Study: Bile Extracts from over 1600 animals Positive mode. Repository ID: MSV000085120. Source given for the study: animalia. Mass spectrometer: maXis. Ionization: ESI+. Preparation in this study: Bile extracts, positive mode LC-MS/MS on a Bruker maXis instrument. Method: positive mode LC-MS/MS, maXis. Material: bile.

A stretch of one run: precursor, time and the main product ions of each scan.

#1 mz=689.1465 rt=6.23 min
large: 363.0733 349.0596 365.1336
small: 364.0748 350.0605 366.1397 381.0843 243.1004

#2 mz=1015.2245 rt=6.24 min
large: 349.0576 363.0745 350.0637
small: 364.0783 351.0658 367.0644 381.0868 390.0943

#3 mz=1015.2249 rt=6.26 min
large: 349.0597 363.0709
small: 350.0615 364.0768 390.0874 367.0777 367.0594 381.0400 381.0829

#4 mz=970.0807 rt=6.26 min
large: 349.0598 644.0070
small: 350.0723 526.2811 581.1405 586.3016 368.0907 270.9687 902.9691 205.0983 351.2091 348.9917

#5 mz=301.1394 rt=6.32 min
large: 301.1394
small: 271.0841 245.0642 190.9685 253.0742 165.0453 184.0756 199.0233 197.0163 271.0465 215.0231 272.0977 167.0682 181.0204 297.0563 215.9001 215.0020 240.1062

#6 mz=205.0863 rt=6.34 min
large: 149.0248
small: 121.0306 150.0289

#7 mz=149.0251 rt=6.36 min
large: 149.0247 121.0325
small: 122.0333 111.0456 109.0297 120.9885 112.0543

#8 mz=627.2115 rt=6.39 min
large: 301.1399
small: 302.1448 349.0576 350.0628 303.1457

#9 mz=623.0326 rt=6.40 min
large: 623.0311 540.0071 301.1402 558.0172 477.9866 393.9696 475.9937 455.9879
small: 413.9768 415.9711 331.9539 541.0074 327.0750 349.0622 351.9592 289.9391 457.9781 352.9514

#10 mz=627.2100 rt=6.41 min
large: 301.1389
small: 302.1444 349.0565 350.0580

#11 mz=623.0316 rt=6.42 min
large: 540.0047 623.0310 301.1407 477.9895 558.0182 393.9695 475.9918
small: 455.9873 413.9771 541.0114 415.9709 327.0775 351.9590 331.9551 349.0594 289.9450 329.9583 290.9278

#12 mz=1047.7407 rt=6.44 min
large: 524.3699 525.3729 184.0760
small: 546.3535 104.1101 1047.7391 487.2762 526.3692 547.3578 506.3600 525.2883 488.2774 538.3896 185.0731 258.1038 506.3113

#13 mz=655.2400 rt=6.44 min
large: 301.1400 377.0907 302.1441
small: 378.0875 327.0671 375.2470 377.0282 331.2238 377.2752

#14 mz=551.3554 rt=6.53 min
large: 184.0744 551.3527
small: 461.2593 104.1130 341.3069 195.0049 185.0726 342.3093 208.0020 258.1082 462.2607 105.1130 443.2507 120.9687 189.9901 444.2531 548.2942 489.2908

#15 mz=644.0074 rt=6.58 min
large: 315.1538 316.1539
small: 301.1388 349.0581 317.1677 349.0227 315.0976 381.1074 367.1992 365.1111 368.2103 644.0114 367.1713 297.0764 363.2128 303.2080 366.3039 317.1154

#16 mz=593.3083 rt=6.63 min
large: 315.1555 301.1388 316.1630
small: 302.1383 316.1140 264.2762 313.1617 505.2231 315.2296 301.0643 319.2390 317.1032 333.1736 186.0815 198.9849 317.1538 265.1119 154.0116

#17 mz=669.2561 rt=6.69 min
large: 301.1398 391.1015
small: 302.1414 392.1139 327.0753 345.2342 391.2708 390.9674 393.1202 192.1039 392.2702 337.2592 301.0297 389.2612 104.1078 375.2575 341.2734 186.0656

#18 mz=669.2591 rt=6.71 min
large: 301.1406 391.1087 302.1451
small: 391.0405 341.2087 327.0720 392.1097 393.0944 184.0812 341.2647 432.1400 342.2660 251.0713 343.2190 410.1234 216.9315 349.0659 390.2799

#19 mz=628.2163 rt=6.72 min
large: 301.1384
small: 302.1446 349.0541 350.0621

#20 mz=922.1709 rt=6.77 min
large: 301.1358 302.1435
small: 302.0914 644.0057 286.9857 645.0154 790.0190 218.1024 276.9402 380.8979 625.2364 229.1250 320.1304

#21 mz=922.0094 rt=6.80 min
large: 301.1374 922.0084 302.1451
small: 301.0819 644.0245 302.1164 134.0235 301.0238 425.2542 139.0746 593.2692

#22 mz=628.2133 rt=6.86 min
large: 301.1396
small: 302.1479 349.0581 303.1525 349.2261 301.0548 350.0719 347.2358

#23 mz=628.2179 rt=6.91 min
large: 301.1405 302.1445
small: 349.0572 347.1974 350.0631 303.1518

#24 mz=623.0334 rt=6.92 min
large: 540.0033 623.0324 558.0151 477.9893 393.9690 475.9939
small: 455.9877 541.0095 415.9739 331.9537 301.1397 413.9737 351.9626 289.9460 287.9474 457.9813 478.9883 290.9265

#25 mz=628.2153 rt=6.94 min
large: 301.1400 302.1427
small: 349.0606 303.1519 350.0571

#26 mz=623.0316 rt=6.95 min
large: 540.0060 623.0311 477.9903 558.0145 475.9926 393.9712 455.9877
small: 415.9716 413.9757 331.9545 301.1382 351.9604 540.9990 291.9407 395.9679 269.9339 457.9836 391.9739

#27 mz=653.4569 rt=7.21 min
large: 349.2108 301.1420 325.2117 373.2111
small: 349.0621 350.2152 350.0664 325.2607 379.2628 349.0305 326.1872 327.0717 375.2907 352.2171 163.0749 265.2602 351.2245 153.1316

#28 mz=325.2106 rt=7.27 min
large: 233.0348 153.0711 152.0620 251.0481 228.0931 215.0213
small: 229.0942 169.0635 227.0885 171.0841 234.0367 323.1894 175.0136 154.0537 109.1129 168.0556 252.0442 139.0054

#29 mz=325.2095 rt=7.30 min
large: 233.0360 251.0475 153.0729 152.0612
small: 229.1005 215.0315 171.0822 228.0939 325.2096 154.0749 252.0513 234.0358 310.0644 269.0483 175.0174 216.0209 169.0728 152.0166

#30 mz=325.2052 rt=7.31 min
large: 153.0697 233.0370 251.0449 152.0652 229.1040
small: 215.0248 154.0780 228.0944 171.0793 169.0668 230.1036 232.9731 250.9860 216.0344 137.1341 229.0531
